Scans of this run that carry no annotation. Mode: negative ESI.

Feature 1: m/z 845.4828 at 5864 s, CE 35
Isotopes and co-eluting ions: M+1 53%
535.5672 / 4%, 553.6036 / 16%, 681.6192 / 6%, 699.5288 / 100%, 780.9683 / 3%

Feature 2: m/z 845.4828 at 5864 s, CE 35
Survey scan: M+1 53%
535.5553 / 5%, 553.5553 / 14%, 554.5518 / 5%, 681.5300 / 6%, 682.5005 / 2%, 699.5576 / 100%, 700.5604 / 40%

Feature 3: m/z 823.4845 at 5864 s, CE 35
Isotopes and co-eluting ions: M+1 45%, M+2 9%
475.1257 / 10%, 477.4348 / 11%, 491.0709 / 9%, 509.3403 / 9%, 580.3651 / 18%, 582.1868 / 9%, 775.4286 / 13%, 777.3813 / 33%, 786.7159 / 100%, 787.5839 / 69%, 794.8792 / 9%, 805.4644 / 31%, 806.4455 / 11%, 807.5107 / 15%

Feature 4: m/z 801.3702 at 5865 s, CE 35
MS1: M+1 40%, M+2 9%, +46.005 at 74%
268.1048 / 3%, 269.1000 / 100%, 311.2006 / 4%, 443.3285 / 4%, 487.5214 / 2%, 506.3920 / 3%, 545.3119 / 14%, 563.3159 / 39%, 651.6147 / 7%, 669.4177 / 47%

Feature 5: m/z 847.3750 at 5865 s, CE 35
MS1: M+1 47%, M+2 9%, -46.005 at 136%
536.5432 / 4%, 553.5490 / 7%, 554.5688 / 13%, 555.6563 / 3%, 682.6059 / 6%, 699.5535 / 21%, 700.5457 / 100%, 701.5535 / 21%

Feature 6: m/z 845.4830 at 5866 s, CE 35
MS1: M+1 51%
535.6393 / 4%, 553.5098 / 16%, 681.5974 / 6%, 699.5227 / 100%, 781.0783 / 4%

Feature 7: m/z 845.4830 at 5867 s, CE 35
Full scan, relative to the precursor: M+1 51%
535.5299 / 4%, 553.5671 / 14%, 554.6165 / 6%, 681.5187 / 6%, 699.5648 / 100%, 700.5418 / 37%

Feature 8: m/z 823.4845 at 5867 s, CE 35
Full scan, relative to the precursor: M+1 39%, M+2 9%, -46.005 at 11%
509.7587 / 17%, 527.4904 / 13%, 747.4332 / 12%, 752.0396 / 20%, 761.4067 / 12%, 765.5776 / 12%, 777.0883 / 32%, 781.0292 / 14%, 786.7847 / 100%, 787.8455 / 38%, 788.6316 / 23%, 805.6207 / 19%, 806.4788 / 19%, 823.4749 / 30%

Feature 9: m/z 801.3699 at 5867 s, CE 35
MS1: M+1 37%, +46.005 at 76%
269.1743 / 100%, 311.1434 / 8%, 413.4614 / 2%, 443.2269 / 8%, 545.2522 / 16%, 563.3298 / 39%, 651.5505 / 3%, 669.4129 / 53%

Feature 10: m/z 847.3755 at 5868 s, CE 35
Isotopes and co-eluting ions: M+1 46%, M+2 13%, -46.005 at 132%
536.5897 / 5%, 553.7823 / 11%, 554.5522 / 12%, 555.6048 / 2%, 681.6707 / 2%, 682.5414 / 6%, 699.6949 / 28%, 700.5609 / 100%, 701.4861 / 23%

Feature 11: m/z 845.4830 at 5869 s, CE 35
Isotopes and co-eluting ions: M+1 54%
535.6320 / 5%, 553.5584 / 13%, 681.6025 / 6%, 699.5341 / 100%, 781.0109 / 4%

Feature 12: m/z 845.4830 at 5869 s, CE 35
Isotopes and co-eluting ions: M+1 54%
535.5571 / 5%, 553.5076 / 16%, 554.4983 / 4%, 681.4911 / 5%, 699.5331 / 100%, 700.6097 / 36%

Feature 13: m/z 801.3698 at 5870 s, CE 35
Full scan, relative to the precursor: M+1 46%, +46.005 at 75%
269.1317 / 100%, 311.0348 / 4%, 442.9180 / 7%, 545.2211 / 15%, 563.2651 / 26%, 651.5582 / 5%, 669.4387 / 49%

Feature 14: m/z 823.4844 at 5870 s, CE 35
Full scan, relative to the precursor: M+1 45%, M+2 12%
441.1481 / 18%, 651.4066 / 28%, 731.7766 / 16%, 755.3003 / 14%, 777.3329 / 22%, 779.4883 / 22%, 784.5348 / 16%, 785.6343 / 17%, 786.8094 / 94%, 787.5654 / 100%, 788.6541 / 15%, 804.3096 / 37%, 805.2031 / 40%, 806.0107 / 19%

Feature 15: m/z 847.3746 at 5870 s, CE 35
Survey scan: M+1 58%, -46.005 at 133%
536.5683 / 3%, 553.6478 / 8%, 554.5593 / 15%, 555.7156 / 2%, 682.6446 / 7%, 699.6403 / 31%, 700.5594 / 100%, 701.5469 / 22%

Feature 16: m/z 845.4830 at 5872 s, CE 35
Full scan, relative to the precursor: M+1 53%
535.4785 / 5%, 553.5258 / 16%, 681.5237 / 7%, 699.5335 / 100%, 781.0945 / 10%

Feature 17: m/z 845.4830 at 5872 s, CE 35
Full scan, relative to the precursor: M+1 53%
535.5638 / 5%, 553.5103 / 14%, 554.6345 / 4%, 681.6081 / 7%, 682.5743 / 3%, 699.5286 / 100%, 700.6282 / 40%

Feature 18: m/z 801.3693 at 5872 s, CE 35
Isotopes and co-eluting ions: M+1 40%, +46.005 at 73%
269.1723 / 100%, 311.1740 / 8%, 431.2345 / 3%, 443.1305 / 7%, 545.2971 / 11%, 563.2382 / 36%, 651.4486 / 5%, 669.4518 / 49%, 763.0839 / 2%

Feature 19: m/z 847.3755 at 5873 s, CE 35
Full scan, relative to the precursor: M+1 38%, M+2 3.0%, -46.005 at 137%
535.8336 / 2%, 536.5217 / 4%, 553.7556 / 8%, 554.5992 / 10%, 555.5331 / 2%, 682.5056 / 9%, 683.5884 / 2%, 699.6836 / 28%, 700.5898 / 100%, 701.5802 / 20%

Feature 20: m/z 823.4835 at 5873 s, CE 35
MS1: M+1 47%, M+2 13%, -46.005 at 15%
448.3926 / 26%, 592.7108 / 11%, 605.5450 / 17%, 608.0298 / 18%, 627.1119 / 19%, 651.1780 / 10%, 749.8669 / 37%, 754.8771 / 13%, 776.5258 / 18%, 778.4703 / 12%, 786.4926 / 92%, 787.5563 / 100%, 800.7856 / 28%, 804.5123 / 24%

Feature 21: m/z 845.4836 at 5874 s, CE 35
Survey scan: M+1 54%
535.6407 / 4%, 553.5446 / 17%, 681.6358 / 6%, 699.5316 / 100%, 781.0716 / 9%

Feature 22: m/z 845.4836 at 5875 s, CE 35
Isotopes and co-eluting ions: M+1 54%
535.5240 / 6%, 553.5508 / 12%, 554.5400 / 5%, 681.5710 / 5%, 682.5431 / 3%, 699.5189 / 100%, 700.6241 / 47%

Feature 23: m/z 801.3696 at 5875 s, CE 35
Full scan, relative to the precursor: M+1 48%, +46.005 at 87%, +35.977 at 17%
267.9620 / 2%, 269.0561 / 100%, 365.9541 / 3%, 431.1578 / 3%, 443.2676 / 10%, 491.5643 / 2%, 505.3172 / 2%, 506.4307 / 3%, 545.3265 / 20%, 563.2586 / 32%, 651.4090 / 10%, 669.4980 / 46%, 727.6393 / 2%, 757.6686 / 3%

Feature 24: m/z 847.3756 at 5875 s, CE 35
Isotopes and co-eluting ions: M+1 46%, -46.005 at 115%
536.5901 / 5%, 553.5337 / 6%, 554.5891 / 10%, 555.5623 / 2%, 682.5240 / 6%, 699.5838 / 22%, 700.5377 / 100%, 701.5850 / 24%, 829.1476 / 3%

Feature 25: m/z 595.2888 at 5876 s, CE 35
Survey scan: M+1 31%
223.0868 / 28%, 241.0220 / 76%, 293.1837 / 14%, 301.2328 / 13%, 315.1648 / 100%, 333.0325 / 14%, 492.5392 / 8%, 531.0932 / 18%, 539.5660 / 15%, 541.4948 / 20%, 549.4626 / 11%, 551.1698 / 23%, 577.5016 / 26%, 578.5223 / 16%

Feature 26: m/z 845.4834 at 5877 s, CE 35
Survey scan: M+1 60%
514.2209 / 4%, 535.4927 / 5%, 553.5311 / 16%, 681.5438 / 5%, 699.5894 / 100%, 748.5618 / 3%, 781.1050 / 16%

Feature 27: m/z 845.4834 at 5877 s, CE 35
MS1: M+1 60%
516.3570 / 4%, 535.5627 / 6%, 553.4983 / 15%, 554.5821 / 6%, 681.4484 / 6%, 682.5724 / 6%, 699.5716 / 100%, 700.5319 / 51%, 750.4667 / 3%, 782.1473 / 2%, 800.5652 / 2%

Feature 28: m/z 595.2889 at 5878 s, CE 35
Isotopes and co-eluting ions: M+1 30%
222.9786 / 32%, 241.0523 / 55%, 259.1290 / 6%, 315.1017 / 100%, 332.9253 / 7%, 443.3362 / 5%, 479.6694 / 8%, 527.4843 / 5%, 531.2598 / 7%, 541.1904 / 8%, 549.2524 / 14%, 550.3933 / 14%, 577.3143 / 9%, 578.4867 / 15%

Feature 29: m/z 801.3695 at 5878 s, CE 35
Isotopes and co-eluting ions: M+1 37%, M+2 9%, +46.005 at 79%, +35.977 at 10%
269.1080 / 100%, 311.0514 / 6%, 413.3970 / 5%, 443.1724 / 9%, 456.3309 / 17%, 470.1475 / 18%, 471.3073 / 8%, 487.3515 / 5%, 545.1420 / 15%, 563.2576 / 32%, 651.4647 / 6%, 669.5374 / 34%, 754.5837 / 9%, 783.3726 / 8%

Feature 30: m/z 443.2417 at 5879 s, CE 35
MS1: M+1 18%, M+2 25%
277.0660 / 18%, 345.3530 / 23%, 353.3242 / 58%, 355.2314 / 45%, 387.3741 / 100%, 389.2415 / 40%, 390.4214 / 19%, 397.2745 / 26%, 399.0139 / 30%, 399.7102 / 62%, 420.8250 / 16%, 425.4052 / 77%, 435.2647 / 31%, 437.3775 / 25%

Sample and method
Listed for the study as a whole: Petroselinum crispum, blank sample
Instrument: LTQ-FT (Thermo Fisher Scientific)
Run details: cultivar: Paramount; organism: Petroselinum crispum; treatment: cultivation shelf grown; tissue: shoot
Data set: LC-MS analysis of parsley
